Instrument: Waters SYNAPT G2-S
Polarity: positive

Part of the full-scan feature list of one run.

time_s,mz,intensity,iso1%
386,345.067,6.4e2,-
386,388.238,2.5e2,-
386,763.015,2.1e2,-
386,290.846,2.0e2,-
386,217.849,1.8e2,-
386,170.089,1.7e2,-
389,349.058,5.8e2,-
389,398.980,2.8e2,-
389,382.515,2.7e2,-
389,587.973,2.7e2,-
389,219.045,2.0e2,-
389,131.945,1.6e2,-
391,710.106,6.6e2,-
391,624.101,4.3e2,-
391,241.872,2.9e2,-
391,268.900,2.8e2,-
391,231.080,1.4e2,-
393,741.035,6.2e2,68
393,459.990,4.5e2,-
393,138.959,2.7e2,-
393,790.307,2.0e2,-
393,314.023,1.4e2,-
394,231.090,4.5e2,-
394,393.989,3.8e2,-
394,152.050,2.7e2,-
394,714.579,2.5e2,-
396,624.608,4.1e2,-
398,184.877,5.3e2,-
403,97.960,2.2e2,-
407,158.960,6.2e2,-
407,588.004,4.5e2,-
407,182.962,3.4e2,-
409,94.966,4.7e2,-
409,99.970,2.3e2,-
410,372.542,6.0e2,-
410,476.306,6.0e2,-
410,624.131,5.0e2,-
410,104.009,4.7e2,-
410,193.930,2.9e2,-
412,280.096,5.4e2,-
412,171.149,4.6e2,-
412,141.983,3.8e2,-
412,126.972,3.0e2,-
415,390.514,6.0e2,-
415,241.883,3.5e2,-
417,397.997,7.3e2,-
417,167.917,3.8e2,-
418,726.105,5.8e2,-
418,588.001,3.7e2,-
419,520.332,6.4e2,-
419,394.003,4.9e2,-
421,117.936,6.2e2,-
421,349.072,5.6e2,-
432,443.036,6.6e2,-
687,245.880,8.0e2,-
692,215.889,6.8e2,-
696,267.172,7.9e2,-
696,285.094,7.0e2,-
697,283.079,7.8e2,-
697,508.304,5.1e2,-
699,133.064,7.0e2,-
701,99.512,7.1e2,-
704,543.338,6.6e2,-
704,937.568,5.0e2,-
706,499.313,6.6e2,-
706,521.324,6.2e2,-
706,980.592,5.5e2,-
708,467.227,5.8e2,-
708,556.274,5.4e2,-
710,561.230,5.9e2,-
714,118.065,5.9e2,-
717,716.434,6.7e2,-
717,811.577,5.2e2,-
717,773.596,3.8e2,-
717,819.562,2.8e2,-
719,121.029,8.0e2,-
719,427.305,7.4e2,-
719,205.086,7.3e2,-
719,488.358,7.3e2,-
719,177.091,7.0e2,-
719,225.112,6.6e2,-
721,313.235,7.4e2,-
721,428.336,7.1e2,-
721,383.279,5.3e2,-
721,405.262,5.2e2,-
721,813.577,4.1e2,-
721,747.525,3.7e2,-
723,385.343,6.5e2,-
723,361.234,6.0e2,-
723,867.603,5.5e2,-
723,245.882,5.0e2,-
723,441.297,3.8e2,-
725,629.450,7.1e2,-
725,342.308,7.0e2,-
725,484.255,6.3e2,-
725,827.598,4.9e2,-
725,550.429,4.6e2,-
725,973.664,4.3e2,-
725,126.960,3.6e2,-
727,745.498,5.9e2,-
727,818.361,4.7e2,-
730,987.647,6.7e2,-
730,789.531,5.4e2,-
730,799.603,5.3e2,-
730,646.451,4.5e2,-
730,803.538,4.3e2,-
730,802.528,4.1e2,-
730,255.231,3.4e2,-
730,171.150,3.3e2,-
732,181.123,4.5e2,-
732,761.581,4.1e2,-
732,997.688,3.9e2,-
734,803.598,6.5e2,-
734,810.556,5.8e2,-
734,823.314,5.3e2,-
734,432.340,3.9e2,-
734,663.452,3.5e2,-
736,646.437,7.1e2,-
736,332.331,6.3e2,-
736,815.583,6.0e2,-
736,913.671,5.8e2,-
736,713.498,3.5e2,-
738,803.589,6.2e2,-
738,597.082,5.9e2,-
738,613.058,5.4e2,-
738,584.326,3.7e2,-
740,634.450,7.2e2,-
740,771.518,6.3e2,-
740,810.644,3.5e2,-
740,805.535,3.1e2,-
743,789.573,6.4e2,-
743,997.699,6.2e2,-
743,279.232,5.8e2,-
743,871.578,5.2e2,-
743,184.074,4.2e2,-
743,840.604,4.0e2,-
745,439.343,6.8e2,-
745,817.615,6.4e2,-
745,967.643,6.1e2,-
745,607.491,5.2e2,-
745,255.210,4.3e2,-
747,897.683,6.7e2,-
747,643.551,6.1e2,-
747,983.707,5.8e2,-
747,802.542,4.8e2,-
749,803.551,7.9e2,-
749,482.371,6.6e2,-
749,829.714,6.3e2,-
749,813.627,5.0e2,-
749,809.624,5.0e2,-
749,797.600,4.8e2,-
749,453.355,4.2e2,-
751,117.071,7.6e2,-
751,507.367,7.5e2,-
751,813.547,7.1e2,-
751,470.383,7.0e2,-
751,800.583,6.9e2,-
751,687.481,5.4e2,-
751,884.670,4.9e2,-
751,825.531,4.2e2,-
753,733.553,6.7e2,-
753,845.593,6.6e2,79
753,702.505,6.5e2,-
753,632.494,6.0e2,-
753,870.552,5.3e2,-
753,991.679,5.0e2,-
753,444.381,4.4e2,-
757,853.588,7.0e2,-
757,441.322,6.1e2,-
757,985.636,5.5e2,-
757,291.231,5.4e2,-
757,853.621,4.7e2,-
757,876.658,4.7e2,-
759,914.685,6.1e2,-
759,761.533,5.6e2,-
759,936.661,4.9e2,-
761,703.455,7.6e2,-
761,969.670,6.9e2,-
761,953.636,5.8e2,-
763,836.658,7.3e2,-
763,661.442,6.2e2,-
763,90.507,5.9e2,-
763,710.553,5.8e2,-
763,825.627,4.6e2,-
765,856.593,7.9e2,-
765,980.781,7.6e2,-
765,722.550,6.9e2,-
765,731.480,6.5e2,-
765,890.663,6.2e2,-
765,640.519,5.7e2,-
768,297.218,7.2e2,-
768,859.567,7.0e2,-
768,927.638,6.5e2,-
768,617.455,6.4e2,-
770,719.491,8.0e2,-
770,802.535,7.6e2,-
770,675.523,7.6e2,-
770,784.582,5.5e2,-
772,943.633,6.9e2,-
772,848.625,6.9e2,-
